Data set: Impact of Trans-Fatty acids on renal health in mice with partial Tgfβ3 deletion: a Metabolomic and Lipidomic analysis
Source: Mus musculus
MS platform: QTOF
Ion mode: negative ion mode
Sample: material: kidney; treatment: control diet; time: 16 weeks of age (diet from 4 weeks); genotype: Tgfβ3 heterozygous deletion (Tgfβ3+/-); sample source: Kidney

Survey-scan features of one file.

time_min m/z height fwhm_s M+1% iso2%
27.72 172.909 1.0e3 14 - -
27.72 670.028 9.9e2 37 - -
27.74 806.065 9.7e2 90 - -
27.74 404.853 9.5e2 18 - -
27.77 219.951 1.6e3 25 - -
27.77 233.945 1.2e3 16 - -
27.79 250.982 1.1e3 98 - -
27.79 321.896 1.0e3 29 - -
27.79 148.948 9.8e2 29 - -
27.80 325.905 1.0e3 6 - -
27.80 624.798 1.0e3 32 - -
27.80 342.851 1.0e3 12 - -
27.84 1047.936 1.4e3 810 - -
27.84 152.899 1.2e3 23 - -
27.84 175.910 9.3e2 24 - -
27.85 124.933 1.0e3 22 - -
27.85 393.896 1.0e3 5 - -
27.85 201.893 1.0e3 39 - -
27.87 336.863 2.9e3 93 - -
27.87 137.873 9.6e2 28 - -
27.87 196.920 9.3e2 31 - -
27.89 150.961 1.5e3 517 - -
27.89 592.834 1.1e3 29 - -
27.89 291.887 1.0e3 11 - -
27.89 225.915 1.0e3 93 - -
27.89 666.836 1.0e3 73 - -
27.89 392.880 1.0e3 14 - -
27.89 738.767 1.0e3 39 - -
27.90 233.931 1.6e3 12 - -
27.94 276.897 1.2e3 18 - -
27.99 474.839 1.4e3 557 - -
27.99 233.939 1.0e3 15 - -
27.99 376.927 1.0e3 15 - -
27.99 308.907 9.9e2 24 - -
28.00 208.983 1.1e3 100 - -
28.00 462.980 9.6e2 14 - -
28.02 231.932 1.7e3 12 - -
28.02 88.934 1.1e3 35 - -
28.04 556.813 1.1e3 105 - -
28.04 404.860 9.8e2 14 - -
28.05 310.963 1.6e3 170 - -
28.05 1028.122 9.6e2 47 - -
28.05 184.889 9.5e2 25 - -
28.07 455.791 1.3e3 23 - -
28.09 154.991 1.3e3 29 - -
28.10 148.949 1.1e3 22 - -
28.10 676.967 1.1e3 27 - -
28.10 494.872 9.4e2 57 - -
28.10 412.996 9.4e2 35 - -
28.12 224.907 1.3e3 61 - -
28.14 831.950 9.9e2 71 - -
28.15 466.829 1.1e3 55 - -
28.15 444.012 1.0e3 8 - -
28.17 188.940 2.0e3 11 - -
28.17 270.974 9.7e2 18 - -
28.19 191.950 2.7e3 116 - -
28.20 351.906 1.1e3 57 - -
28.20 439.889 1.0e3 34 - -
28.20 250.982 9.7e2 12 - -
28.20 205.985 9.4e2 14 - -
28.22 233.944 1.2e3 25 - -
28.22 229.917 1.1e3 79 - -
28.22 329.959 1.0e3 43 - -
28.24 221.025 1.2e3 312 - -
28.24 418.848 1.1e3 48 - -
28.24 236.947 1.0e3 12 - -
28.24 113.941 9.5e2 28 - -
28.27 726.963 1.1e3 104 - -
28.27 676.966 1.0e3 35 - -
28.27 371.901 1.0e3 42 - -
28.27 805.070 9.6e2 7 - -
28.29 680.057 1.6e3 316 - -
28.29 511.822 1.4e3 446 - -
28.29 526.849 9.3e2 16 - -
28.30 191.931 1.9e3 68 - -
28.30 164.836 1.2e3 36 - -
28.30 392.884 1.1e3 49 - -
28.32 190.887 9.8e2 17 - -
28.32 305.915 9.5e2 20 - -
28.34 233.929 1.1e3 10 - -
28.35 376.926 9.8e2 14 - -
28.35 411.881 9.8e2 27 - -
28.35 184.889 9.4e2 13 - -
28.37 91.022 1.1e3 63 - -
28.39 291.883 1.1e3 68 - -
28.39 200.986 1.0e3 15 - -
28.40 573.790 1.2e3 604 - -
28.42 248.937 1.0e3 25 - -
28.42 688.955 9.7e2 94 - -
28.42 448.974 9.7e2 23 - -
28.44 188.933 2.0e3 45 - -
28.44 439.891 1.3e3 13 - -
28.44 278.908 9.9e2 24 - -
28.44 196.921 9.7e2 30 - -
28.45 219.951 1.4e3 29 - -
28.45 582.880 1.1e3 6 - -
28.45 147.893 1.0e3 94 - -
28.45 412.996 9.7e2 22 - -
28.47 191.001 1.0e3 17 - -
28.49 336.877 2.0e3 7 - -
